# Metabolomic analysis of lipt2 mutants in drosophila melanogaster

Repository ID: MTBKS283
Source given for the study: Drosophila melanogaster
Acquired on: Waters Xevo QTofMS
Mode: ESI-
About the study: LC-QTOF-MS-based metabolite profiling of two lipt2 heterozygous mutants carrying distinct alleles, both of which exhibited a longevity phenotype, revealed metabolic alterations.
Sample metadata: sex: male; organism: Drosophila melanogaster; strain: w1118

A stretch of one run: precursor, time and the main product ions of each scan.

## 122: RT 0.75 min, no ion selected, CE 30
{"peakList": [[59.013, 38], [71.018, 12], [72.005, 8], [78.958, 100], [79.958, 12], [89.018, 8], [94.042, 8], [110.024, 12], [111.027, 8], [119.052, 50], [122.980, 8], [124.015, 8], [127.003, 8], [130.092, 58], [131.075, 8], [140.008, 17], [146.080, 12], [154.077, 8], [156.986, 29], [163.049, 38], [168.839, 8], [173.025, 8], [174.991, 12], [180.060, 39], [181.074, 17], [198.082, 12], [200.065, 12], [202.045, 12], [202.986, 12], [212.089, 12], [215.034, 17], [243.064, 17], [283.159, 12], [315.041, 12], [341.117, 23], [376.100, 54]]}

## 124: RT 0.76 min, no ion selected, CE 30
{"peakList": [[59.016, 17], [71.005, 3], [71.026, 3], [78.960, 100], [93.043, 3], [96.970, 3], [110.015, 3], [118.049, 3], [119.046, 12], [124.005, 6], [130.089, 8], [154.057, 3], [156.979, 6], [163.041, 3], [173.017, 3], [174.996, 5], [178.951, 3], [180.061, 9], [202.045, 3], [215.035, 8], [216.040, 3], [216.997, 9], [243.049, 5], [253.071, 23], [254.108, 3], [275.059, 5], [279.026, 5], [280.035, 3], [281.048, 3], [291.017, 5], [315.055, 5], [334.119, 3], [341.108, 5], [365.015, 3], [376.098, 11], [377.088, 6]]}

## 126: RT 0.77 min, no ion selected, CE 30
{"peakList": [[59.015, 7], [78.959, 100], [120.981, 4], [124.005, 7], [130.089, 3], [253.074, 29], [333.039, 6], [376.098, 4]]}

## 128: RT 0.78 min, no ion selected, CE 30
{"peakList": [[78.959, 100], [96.967, 4], [130.086, 4], [176.934, 5], [235.063, 5], [253.071, 38], [254.075, 6], [333.033, 11], [355.029, 3], [376.105, 7], [507.153, 4]]}

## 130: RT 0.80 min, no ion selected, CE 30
{"peakList": [[59.015, 3], [78.960, 100], [235.058, 4], [253.069, 39], [254.074, 5], [333.039, 10], [355.016, 3], [370.998, 4], [376.101, 5], [507.169, 5]]}

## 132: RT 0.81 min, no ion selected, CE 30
{"peakList": [[59.011, 4], [78.959, 100], [96.969, 3], [130.086, 5], [253.071, 35], [333.037, 13], [355.018, 3], [370.989, 4], [376.106, 4], [507.148, 5]]}

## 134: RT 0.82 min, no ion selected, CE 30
{"peakList": [[78.959, 100], [130.088, 5], [146.046, 4], [176.933, 6], [235.058, 5], [253.072, 33], [333.032, 8], [355.030, 3], [376.099, 7], [507.151, 6]]}

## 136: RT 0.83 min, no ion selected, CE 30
{"peakList": [[59.015, 3], [78.960, 100], [102.055, 20], [128.034, 11], [130.091, 4], [146.048, 21], [176.931, 4], [235.053, 4], [253.071, 36], [254.073, 4], [275.050, 3], [291.026, 4], [333.030, 9], [507.135, 4]]}

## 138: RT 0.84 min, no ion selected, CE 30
{"peakList": [[59.020, 5], [78.960, 100], [88.037, 5], [100.036, 5], [102.055, 76], [103.057, 7], [128.037, 39], [129.029, 3], [130.094, 3], [132.028, 16], [146.046, 69], [147.055, 6], [168.028, 5], [244.009, 4], [253.070, 35], [254.084, 3], [275.053, 3], [291.053, 5], [293.103, 9], [313.037, 3], [331.055, 3], [376.088, 3], [507.149, 3]]}

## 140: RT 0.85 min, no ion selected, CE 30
{"peakList": [[59.013, 6], [71.016, 5], [78.960, 46], [88.038, 9], [102.056, 100], [103.062, 7], [128.036, 33], [129.042, 4], [132.030, 34], [146.047, 64], [147.055, 7], [168.028, 5], [253.073, 24], [275.073, 4], [279.088, 8], [293.102, 7], [331.060, 4], [333.059, 5], [507.154, 5]]}

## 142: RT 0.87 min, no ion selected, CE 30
{"peakList": [[59.014, 5], [71.010, 4], [78.960, 44], [84.045, 3], [88.040, 23], [102.055, 100], [103.060, 3], [114.021, 3], [115.006, 11], [128.036, 38], [129.042, 5], [132.031, 60], [133.042, 3], [146.046, 63], [168.018, 4], [241.007, 4], [253.074, 21], [279.081, 6], [291.028, 3], [293.101, 7], [331.046, 5], [333.050, 6], [376.105, 3]]}

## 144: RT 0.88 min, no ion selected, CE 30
{"peakList": [[59.016, 7], [71.015, 4], [78.959, 45], [88.041, 36], [89.046, 4], [102.056, 100], [103.060, 5], [115.012, 5], [128.035, 38], [132.031, 58], [133.032, 4], [146.044, 66], [147.053, 7], [152.993, 9], [241.015, 7], [253.065, 19], [279.092, 10], [293.104, 6], [313.037, 4], [331.051, 5], [333.054, 14], [400.143, 5]]}

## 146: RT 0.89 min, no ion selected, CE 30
{"peakList": [[59.015, 8], [74.031, 3], [78.959, 40], [88.041, 37], [96.970, 4], [99.013, 3], [102.055, 100], [103.057, 4], [115.006, 9], [128.038, 42], [129.030, 6], [132.031, 56], [133.038, 5], [146.049, 70], [147.042, 8], [152.993, 8], [168.027, 5], [171.010, 6], [241.014, 5], [253.067, 12], [265.074, 3], [279.081, 12], [293.100, 5], [333.066, 16], [400.129, 3], [464.098, 4]]}

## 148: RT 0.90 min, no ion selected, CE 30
{"peakList": [[59.013, 3], [71.013, 5], [74.020, 4], [78.959, 39], [88.040, 37], [102.056, 100], [103.057, 3], [115.006, 11], [128.036, 49], [132.030, 55], [146.048, 49], [147.052, 7], [152.995, 16], [154.014, 3], [168.029, 7], [170.998, 7], [241.012, 8], [253.063, 11], [254.082, 3], [279.089, 3], [293.107, 6], [317.026, 5], [331.057, 5], [333.052, 18]]}

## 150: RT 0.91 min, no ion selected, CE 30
{"peakList": [[59.012, 15], [71.014, 9], [78.959, 48], [88.040, 35], [96.968, 3], [100.041, 4], [101.025, 4], [102.057, 100], [103.058, 7], [114.027, 3], [115.003, 11], [118.927, 3], [128.035, 52], [129.042, 4], [131.080, 3], [132.031, 70], [133.035, 6], [146.046, 51], [152.995, 15], [168.040, 5], [171.001, 11], [174.990, 3], [202.007, 4], [241.007, 7], [253.069, 8], [258.055, 3], [279.088, 7], [280.028, 3], [293.109, 4], [331.050, 7], [333.059, 23], [334.060, 3], [376.109, 3]]}

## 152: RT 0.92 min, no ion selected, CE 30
{"peakList": [[59.013, 18], [71.012, 6], [74.024, 4], [78.959, 33], [82.031, 4], [85.028, 4], [88.038, 30], [89.032, 5], [100.028, 4], [102.057, 100], [103.056, 11], [114.017, 4], [115.005, 4], [128.032, 41], [132.032, 67], [146.044, 53], [147.049, 7], [152.997, 12], [156.980, 5], [168.037, 11], [171.011, 14], [183.998, 5], [201.997, 4], [258.039, 5], [279.087, 7], [280.024, 4], [280.082, 7], [333.064, 28], [353.013, 4], [376.105, 4]]}

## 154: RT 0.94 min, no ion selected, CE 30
{"peakList": [[59.014, 16], [71.016, 15], [78.960, 42], [88.038, 52], [99.013, 3], [102.057, 100], [103.056, 6], [103.623, 3], [114.023, 3], [115.007, 3], [116.012, 3], [119.033, 3], [120.991, 3], [128.036, 44], [132.031, 69], [132.793, 3], [133.031, 3], [146.048, 58], [147.052, 3], [152.991, 15], [156.984, 8], [168.038, 8], [169.990, 3], [171.013, 13], [173.004, 3], [176.937, 3], [183.976, 3], [184.015, 3], [216.997, 3], [241.002, 6], [253.073, 8], [258.024, 8], [279.087, 9], [280.026, 5], [287.038, 3], [333.067, 15]]}

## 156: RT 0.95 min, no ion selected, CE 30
{"peakList": [[59.018, 32], [71.009, 11], [75.013, 5], [78.961, 95], [82.039, 5], [84.038, 5], [85.035, 5], [88.043, 62], [88.749, 5], [89.030, 8], [96.967, 8], [102.053, 100], [113.040, 5], [114.023, 5], [115.009, 27], [116.002, 5], [128.036, 84], [129.032, 5], [129.703, 5], [132.027, 76], [146.048, 78], [147.046, 11], [148.223, 5], [152.988, 24], [168.033, 14], [171.010, 16], [193.034, 8], [196.091, 8], [241.020, 11], [244.018, 8], [253.073, 11], [258.060, 8], [279.072, 11], [301.056, 8], [333.074, 22], [376.105, 11]]}

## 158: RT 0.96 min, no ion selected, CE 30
{"peakList": [[59.012, 29], [71.014, 14], [74.014, 7], [78.959, 100], [88.037, 61], [89.045, 7], [93.040, 11], [96.967, 11], [102.053, 63], [103.053, 7], [114.997, 11], [118.915, 7], [128.033, 39], [132.030, 64], [146.047, 71], [152.991, 21], [168.008, 7], [168.042, 7], [171.011, 14], [171.992, 7], [173.012, 7], [174.986, 11], [193.030, 11], [195.064, 7], [198.010, 7], [202.003, 11], [229.994, 7], [253.074, 11], [265.967, 7], [269.994, 7], [277.283, 7], [279.085, 7], [303.030, 11], [333.073, 11], [339.029, 7], [359.061, 7]]}

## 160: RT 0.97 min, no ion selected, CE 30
{"peakList": [[59.014, 48], [71.011, 24], [72.007, 10], [75.012, 14], [78.961, 72], [88.042, 36], [94.049, 10], [96.967, 10], [102.056, 81], [112.993, 10], [115.007, 22], [115.041, 10], [124.012, 10], [128.039, 54], [130.991, 10], [132.027, 100], [140.031, 10], [140.996, 10], [142.964, 10], [146.046, 72], [147.684, 10], [152.989, 17], [153.983, 10], [171.005, 14], [174.989, 19], [182.030, 10], [195.060, 29], [217.016, 24], [225.088, 10], [230.013, 10], [241.008, 14], [253.079, 10], [287.038, 10], [312.011, 10], [333.059, 34], [376.097, 14]]}

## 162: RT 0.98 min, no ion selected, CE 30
{"peakList": [[59.014, 51], [60.016, 8], [72.015, 8], [75.008, 32], [78.960, 100], [87.014, 8], [88.043, 24], [89.030, 8], [99.006, 8], [102.055, 42], [110.994, 8], [112.993, 8], [115.007, 8], [128.037, 36], [129.025, 8], [132.029, 52], [139.495, 4], [141.577, 4], [145.056, 8], [146.049, 28], [151.897, 8], [152.998, 12], [156.983, 32], [158.987, 8], [161.885, 8], [168.021, 8], [171.007, 16], [175.028, 8], [178.048, 8], [195.048, 80], [217.707, 8], [241.007, 8], [253.089, 8], [288.005, 8], [333.073, 30], [376.107, 8]]}

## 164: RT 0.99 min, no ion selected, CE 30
{"peakList": [[59.016, 27], [71.016, 16], [75.009, 56], [78.960, 28], [85.033, 9], [87.009, 11], [88.043, 4], [89.025, 14], [99.010, 26], [102.054, 6], [118.910, 6], [128.031, 4], [129.018, 51], [130.006, 4], [142.992, 4], [146.046, 5], [152.993, 5], [171.010, 4], [174.991, 4], [177.043, 5], [187.992, 5], [195.047, 100], [196.049, 6], [217.011, 5], [333.062, 9], [376.109, 5], [391.086, 4], [413.090, 5]]}

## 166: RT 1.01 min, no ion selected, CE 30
{"peakList": [[59.015, 6], [71.015, 10], [75.008, 52], [78.960, 6], [85.029, 6], [87.008, 12], [89.023, 4], [99.011, 19], [129.020, 39], [159.035, 4], [177.042, 4], [195.052, 100], [196.056, 6]]}

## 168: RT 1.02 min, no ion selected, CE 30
{"peakList": [[59.015, 4], [71.013, 4], [75.009, 45], [78.959, 5], [85.029, 6], [87.007, 9], [96.971, 5], [99.009, 17], [129.019, 33], [177.040, 3], [195.051, 100], [196.055, 8]]}

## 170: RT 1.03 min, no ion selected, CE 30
{"peakList": [[59.016, 4], [71.012, 7], [75.009, 48], [78.960, 10], [85.030, 6], [87.007, 8], [89.026, 3], [96.970, 15], [99.009, 15], [129.020, 34], [177.042, 5], [194.949, 6], [195.051, 100], [196.054, 6]]}

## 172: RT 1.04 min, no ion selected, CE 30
{"peakList": [[59.014, 4], [71.014, 9], [72.993, 3], [75.009, 61], [78.960, 20], [85.029, 5], [87.008, 12], [89.025, 4], [96.970, 33], [99.009, 20], [103.002, 3], [129.019, 34], [176.938, 6], [177.042, 3], [193.036, 5], [194.946, 11], [195.051, 100], [196.054, 9], [292.932, 4]]}

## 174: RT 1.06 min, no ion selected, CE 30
{"peakList": [[59.016, 12], [71.015, 14], [72.995, 8], [75.008, 91], [76.012, 3], [78.960, 33], [85.027, 11], [87.011, 20], [89.028, 7], [96.017, 4], [96.970, 53], [99.009, 30], [101.020, 3], [103.003, 6], [112.989, 7], [124.013, 3], [129.018, 50], [130.021, 4], [167.022, 11], [176.936, 5], [177.036, 6], [183.022, 10], [193.037, 3], [194.943, 6], [195.051, 100], [196.060, 7], [197.056, 3], [292.931, 3]]}

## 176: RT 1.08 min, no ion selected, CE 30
{"peakList": [[59.013, 12], [71.014, 17], [72.943, 4], [72.993, 7], [75.009, 84], [78.961, 35], [85.027, 14], [87.008, 19], [89.026, 5], [96.019, 4], [96.969, 47], [99.010, 39], [101.024, 8], [103.002, 6], [111.012, 3], [112.987, 10], [129.019, 54], [140.010, 4], [159.028, 5], [166.021, 3], [167.024, 13], [176.935, 4], [177.043, 5], [183.016, 10], [193.034, 4], [194.948, 8], [195.051, 100], [196.056, 7], [197.048, 4], [253.065, 4]]}

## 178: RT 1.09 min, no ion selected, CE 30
{"peakList": [[59.016, 9], [71.014, 17], [72.945, 5], [72.995, 6], [75.009, 85], [78.959, 30], [85.028, 9], [87.009, 19], [89.024, 8], [96.968, 33], [99.008, 33], [101.026, 4], [103.003, 3], [111.007, 3], [112.989, 17], [124.016, 4], [129.019, 48], [141.020, 3], [159.026, 4], [166.015, 4], [167.024, 5], [177.042, 4], [183.018, 4], [193.042, 6], [194.949, 4], [195.051, 100], [196.059, 7]]}

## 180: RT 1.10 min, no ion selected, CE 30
{"peakList": [[59.015, 8], [71.016, 9], [72.993, 8], [75.010, 87], [78.960, 30], [85.031, 12], [87.009, 22], [89.025, 7], [96.970, 37], [99.008, 30], [101.024, 4], [103.002, 4], [112.990, 16], [129.019, 53], [131.026, 3], [159.033, 3], [176.938, 4], [193.033, 3], [194.941, 6], [195.051, 100], [196.056, 9], [216.927, 3], [330.885, 3]]}

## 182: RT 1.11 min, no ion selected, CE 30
{"peakList": [[59.013, 9], [71.014, 16], [72.995, 6], [73.027, 3], [75.008, 81], [78.960, 26], [85.029, 6], [87.008, 18], [89.021, 6], [96.969, 43], [99.009, 32], [101.023, 7], [103.007, 4], [111.007, 5], [112.991, 17], [129.018, 47], [130.020, 5], [159.031, 4], [176.938, 4], [177.039, 6], [193.034, 5], [194.950, 4], [195.052, 100], [196.054, 11], [197.041, 4], [259.023, 8]]}

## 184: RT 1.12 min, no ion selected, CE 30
{"peakList": [[59.014, 15], [71.015, 13], [72.995, 4], [75.009, 91], [76.011, 4], [78.959, 31], [85.031, 12], [87.010, 18], [89.026, 8], [96.970, 57], [99.009, 44], [101.032, 5], [103.004, 5], [111.012, 5], [112.989, 20], [129.019, 45], [130.026, 4], [142.996, 5], [159.035, 4], [193.041, 4], [195.052, 100], [196.052, 9], [259.022, 14]]}

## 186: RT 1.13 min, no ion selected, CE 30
{"peakList": [[59.015, 10], [71.013, 12], [72.994, 8], [73.032, 3], [75.009, 75], [78.961, 43], [83.014, 4], [85.030, 14], [87.009, 16], [89.024, 6], [96.971, 76], [99.008, 52], [100.016, 5], [103.005, 6], [111.010, 6], [112.987, 33], [129.019, 49], [138.981, 3], [142.996, 6], [173.006, 4], [177.040, 4], [195.051, 100], [196.055, 11], [199.006, 5], [259.028, 29], [357.004, 3]]}

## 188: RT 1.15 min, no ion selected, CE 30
{"peakList": [[57.036, 4], [59.015, 11], [71.014, 26], [72.995, 7], [73.032, 4], [75.010, 78], [78.961, 33], [85.030, 11], [87.008, 17], [89.021, 7], [96.970, 98], [99.008, 62], [101.026, 5], [103.006, 4], [111.010, 7], [112.989, 51], [115.001, 4], [129.020, 35], [138.979, 6], [142.994, 12], [173.008, 5], [193.033, 4], [195.051, 100], [196.060, 5], [199.001, 5], [226.993, 4], [259.023, 38]]}

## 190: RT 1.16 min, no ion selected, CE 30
{"peakList": [[59.013, 14], [71.015, 20], [72.992, 6], [73.032, 4], [75.009, 72], [78.959, 31], [83.015, 4], [85.030, 9], [87.010, 22], [96.970, 81], [99.008, 64], [100.015, 4], [101.026, 5], [102.998, 5], [111.008, 8], [112.989, 69], [115.007, 5], [129.020, 46], [131.036, 3], [135.034, 3], [138.986, 5], [143.000, 11], [173.008, 8], [193.040, 7], [195.053, 100], [196.056, 6], [259.026, 32]]}

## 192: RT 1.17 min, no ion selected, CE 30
{"peakList": [[59.013, 10], [70.945, 4], [71.014, 21], [73.029, 6], [75.009, 78], [78.961, 38], [83.017, 9], [85.028, 14], [87.011, 23], [96.972, 97], [99.008, 92], [100.022, 4], [101.021, 7], [103.004, 15], [111.010, 20], [112.989, 100], [113.989, 5], [115.001, 7], [129.019, 52], [130.034, 3], [135.033, 4], [138.984, 5], [142.997, 20], [168.985, 4], [173.006, 13], [177.030, 5], [191.018, 3], [193.038, 8], [195.050, 93], [196.055, 13], [197.060, 4], [198.998, 6], [227.004, 4], [259.023, 38], [260.017, 4], [391.115, 3]]}

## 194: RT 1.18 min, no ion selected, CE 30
{"peakList": [[59.015, 13], [71.013, 16], [72.991, 6], [73.030, 5], [75.009, 58], [78.960, 35], [83.014, 11], [85.027, 9], [87.010, 15], [89.027, 6], [96.971, 93], [99.009, 78], [100.008, 4], [101.023, 5], [103.008, 14], [111.009, 22], [112.988, 100], [113.989, 5], [114.998, 5], [124.015, 3], [129.017, 44], [130.019, 4], [135.022, 4], [142.995, 13], [168.989, 6], [173.013, 18], [177.019, 3], [191.013, 3], [193.034, 9], [195.053, 86], [196.052, 8], [199.005, 8], [259.022, 18], [376.107, 4]]}

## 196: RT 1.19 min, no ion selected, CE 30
{"peakList": [[59.013, 14], [70.944, 7], [71.013, 24], [73.029, 9], [75.008, 35], [78.960, 32], [83.015, 9], [85.030, 14], [87.009, 21], [96.970, 77], [99.009, 85], [100.018, 5], [103.002, 15], [111.006, 23], [112.989, 100], [113.989, 5], [115.000, 9], [124.004, 3], [129.020, 32], [138.990, 3], [143.000, 16], [168.993, 3], [173.005, 10], [177.046, 3], [193.040, 4], [195.053, 52], [196.052, 3], [199.002, 4], [227.000, 7], [259.020, 17], [260.027, 3], [445.064, 3]]}

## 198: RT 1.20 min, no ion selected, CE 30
{"peakList": [[59.014, 14], [71.016, 17], [72.992, 3], [73.034, 4], [75.007, 25], [78.961, 24], [83.016, 7], [85.026, 9], [87.006, 11], [96.971, 69], [99.008, 73], [100.015, 3], [101.018, 7], [103.007, 8], [111.012, 20], [112.987, 100], [113.989, 3], [129.022, 11], [135.028, 11], [138.980, 7], [142.998, 16], [173.011, 18], [193.036, 5], [195.053, 31], [198.997, 8], [227.003, 3], [259.030, 20], [445.055, 5]]}

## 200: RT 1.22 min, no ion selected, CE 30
{"peakList": [[59.014, 9], [71.012, 20], [72.944, 3], [75.011, 16], [78.960, 30], [83.011, 9], [85.029, 3], [87.011, 17], [96.969, 93], [99.009, 80], [100.013, 3], [103.002, 10], [111.005, 18], [112.989, 100], [113.991, 5], [115.001, 8], [129.023, 11], [135.025, 8], [138.982, 5], [142.994, 14], [166.019, 6], [173.006, 6], [193.036, 8], [195.051, 18], [199.004, 6], [201.965, 3], [226.990, 3], [259.021, 26], [267.080, 8], [272.967, 3], [428.013, 3], [445.037, 9]]}
